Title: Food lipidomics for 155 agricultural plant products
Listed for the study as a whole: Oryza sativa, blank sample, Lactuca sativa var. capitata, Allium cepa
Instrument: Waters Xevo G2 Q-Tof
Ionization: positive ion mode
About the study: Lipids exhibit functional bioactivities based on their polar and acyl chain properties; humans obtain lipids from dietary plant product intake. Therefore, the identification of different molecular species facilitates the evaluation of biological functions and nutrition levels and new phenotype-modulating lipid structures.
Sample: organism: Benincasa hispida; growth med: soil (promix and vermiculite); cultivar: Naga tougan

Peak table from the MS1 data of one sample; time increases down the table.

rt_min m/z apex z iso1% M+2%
9.14 780.789 5.4e2 - - -
9.14 167.036 5.3e2 - - -
9.14 301.217 4.8e2 - - -
9.14 538.444 4.4e2 - - -
9.14 338.340 3.8e2 - - -
9.14 1044.907 3.6e2 - - -
9.15 1022.905 9.7e2 - - -
9.15 660.660 8.1e2 - - -
9.15 465.491 5.3e2 - - -
9.15 878.818 4.2e2 - - -
9.15 777.780 3.8e2 - - -
9.15 890.792 3.7e2 - - -
9.15 1066.924 3.3e2 - - -
9.15 756.556 6.3e2 - - -
9.15 894.532 5.7e2 - - -
9.15 142.124 4.0e2 - - -
9.15 129.101 3.7e2 - - -
9.16 707.656 8.4e2 - - -
9.16 876.790 3.9e2 - - -
9.16 688.487 9.7e2 - - -
9.16 830.757 4.5e2 - - -
9.17 170.128 1.2e3 - - -
9.17 1352.375 1.1e3 1 45 35
9.17 931.830 9.7e2 - - -
9.17 808.819 6.8e2 - - -
9.17 945.842 6.6e2 - - -
9.17 978.847 6.3e2 - - -
9.17 894.549 4.9e2 - - -
9.17 1063.908 3.5e2 - - -
9.17 410.390 3.5e2 - - -
9.17 891.813 3.5e2 - - -
9.18 871.573 1.7e3 - - -
9.18 969.858 1.5e3 - - -
9.18 716.522 7.4e2 - - -
9.18 114.092 7.2e2 - - -
9.18 537.435 7.1e2 - - -
9.18 978.887 5.9e2 - - -
9.18 689.493 4.6e2 - - -
9.18 956.840 3.7e2 - - -
9.18 752.720 3.5e2 - - -
9.18 870.829 9.9e2 1 38 -
9.18 129.104 5.1e2 - - -
9.18 916.839 3.4e2 - - -
9.18 793.800 3.2e2 - - -
9.18 893.540 8.3e2 - - -
9.18 125.105 7.8e2 - - -
9.18 714.659 6.1e2 - - -
9.18 758.563 5.3e2 1 57 -
9.18 957.864 5.2e2 1 56 -
9.18 427.378 4.6e2 - - -
9.18 972.869 4.4e2 - - -
9.18 756.541 3.9e2 - - -
9.18 156.140 3.7e2 - - -
9.19 970.870 1.4e3 - - -
9.19 690.494 7.5e2 - - -
9.19 1351.356 4.9e2 - - -
9.19 1044.892 4.4e2 - - -
9.19 980.892 3.4e2 - - -
9.19 870.790 8.9e2 - - -
9.19 1019.895 6.1e2 - - -
9.19 301.213 5.7e2 - - -
9.19 853.795 3.2e2 - - -
9.20 128.108 1.2e3 - - -
9.20 155.120 5.3e2 - - -
9.20 1004.857 4.9e2 - - -
9.20 710.475 4.7e2 - - -
9.20 688.490 1.1e3 - - -
9.20 871.802 9.4e2 - - -
9.20 894.533 4.9e2 - - -
9.20 279.159 4.7e2 - - -
9.20 857.818 4.6e2 - - -
9.20 712.505 3.9e2 - - -
9.20 158.155 3.8e2 - - -
9.20 892.817 3.5e2 - - -
9.20 850.774 3.4e2 - - -
9.21 930.847 8.7e2 - - -
9.21 171.153 7.2e2 - - -
9.21 680.635 6.1e2 - - -
9.21 738.714 5.8e2 - - -
9.21 832.769 4.4e2 - - -
9.21 978.874 1.6e3 1 76 37
9.21 869.800 6.3e2 - - -
9.21 707.651 5.7e2 - - -
9.21 1019.911 3.9e2 - - -
9.21 695.455 3.6e2 - - -
9.21 1005.831 3.4e2 - - -
9.21 338.346 3.3e2 - - -
9.22 872.572 1.0e3 - - -
9.22 690.502 7.4e2 - - -
9.22 890.812 6.8e2 - - -
9.22 392.286 5.0e2 - - -
9.22 139.127 4.4e2 - - -
9.22 907.519 3.4e2 - - -
9.23 831.788 9.2e2 - - -
9.23 183.148 6.8e2 - - -
9.23 893.527 6.0e2 - - -
9.24 149.024 9.4e2 - - -
9.24 848.743 8.7e2 - - -
9.24 854.793 8.5e2 - - -
9.24 1123.946 6.1e2 - - -
9.24 1083.692 6.1e2 - - -
9.24 855.815 5.1e2 - - -
9.24 872.818 4.4e2 - - -
9.24 721.750 4.4e2 - - -
9.26 997.809 1.6e3 - - -
9.26 1108.924 9.4e2 1 78 50
9.26 171.149 7.0e2 - - -
9.26 872.599 6.9e2 - - -
9.26 853.809 6.9e2 - - -
9.26 1085.897 6.4e2 - - -
9.26 690.516 6.0e2 - - -
9.26 1062.865 5.9e2 - - -
9.26 1048.910 5.7e2 - - -
9.26 832.786 5.7e2 - - -
9.26 1019.868 4.9e2 - - -
9.26 1072.900 4.6e2 - - -
9.26 999.806 3.9e2 - - -
9.26 1292.393 3.6e2 - - -
9.28 1083.721 1.6e3 1 52 -
9.28 537.439 9.5e2 - - -
9.28 706.637 6.7e2 - - -
9.28 427.377 5.6e2 - - -
9.28 1122.935 5.4e2 - - -
9.28 1048.873 5.0e2 - - -
9.28 1082.689 8.9e2 - - -
9.28 207.157 5.0e2 - - -
9.28 693.445 3.7e2 - - -
9.28 199.170 3.6e2 - - -
9.28 1066.893 3.2e2 1 87 -
9.29 1062.892 1.2e3 - - -
9.29 997.796 1.2e3 1 80 -
9.29 872.560 9.5e2 - - -
9.29 190.959 5.9e2 - - -
9.30 1081.711 1.4e3 - - -
9.30 1006.864 9.9e2 1 88 31
9.30 894.817 3.9e2 - - -
9.30 807.791 3.4e2 - - -
9.31 829.699 9.4e2 - - -
9.31 992.695 4.1e2 1 66 -
9.31 1086.896 4.0e2 - - -
9.31 854.819 3.9e2 - - -
9.31 714.476 3.8e2 - - -
9.32 829.711 1.1e3 - - -
9.32 1071.903 6.0e2 - - -
9.32 691.512 5.4e2 - - -
9.32 756.545 3.3e2 - - -
9.33 536.430 1.7e3 - - -
9.33 1083.710 1.4e3 - - -
9.33 1122.960 5.7e2 - - -
9.33 850.849 5.2e2 - - -
9.33 1291.417 4.8e2 - - -
9.33 894.521 4.1e2 - - -
9.34 537.426 3.8e2 - - -
9.35 1021.884 9.1e2 - - -
9.35 712.494 6.5e2 - - -
9.35 956.881 5.4e2 - - -
9.35 392.271 4.1e2 - - -
9.36 423.401 5.0e2 - - -
9.36 695.457 3.5e2 - - -
9.37 791.784 1.5e3 1 68 -
9.37 1372.268 7.2e2 1 41 -
9.37 895.534 3.9e2 - - -
9.38 736.693 6.8e2 - - -
9.38 183.151 5.9e2 - - -
9.38 1007.874 5.0e2 - - -
9.38 689.485 3.5e2 - - -
9.39 688.493 9.2e2 - - -
9.39 427.375 6.6e2 - - -
9.39 946.854 6.3e2 - - -
9.39 867.812 4.4e2 - - -
9.39 729.696 3.9e2 - - -
9.39 720.664 3.8e2 - - -
9.40 536.434 1.6e3 - - -
9.40 906.839 1.5e3 - - -
9.40 735.671 4.9e2 - - -
9.40 974.883 3.3e2 - - -
9.41 829.725 4.6e2 - - -
9.41 301.217 4.2e2 - - -
9.41 713.498 3.2e2 - - -
9.41 696.647 7.3e2 - - -
9.41 392.293 6.4e2 - - -
9.41 930.845 6.0e2 - - -
9.42 878.808 5.5e2 - - -
9.42 852.784 4.8e2 - - -
9.42 689.497 3.2e2 - - -
9.42 945.850 9.8e2 - - -
9.42 546.507 9.8e2 - - -
9.42 151.123 5.4e2 - - -
9.42 782.578 4.8e2 - - -
9.42 171.152 4.6e2 - - -
9.42 710.468 3.7e2 - - -
9.43 860.823 1.3e3 - - -
9.43 894.540 6.4e2 - - -
9.43 910.776 5.9e2 - - -
9.43 907.849 5.1e2 - - -
9.43 624.666 4.6e2 - - -
9.43 930.866 4.4e2 - - -
9.43 995.836 6.0e2 - - -
9.43 758.566 4.7e2 1 49 -
9.43 876.789 3.6e2 - - -
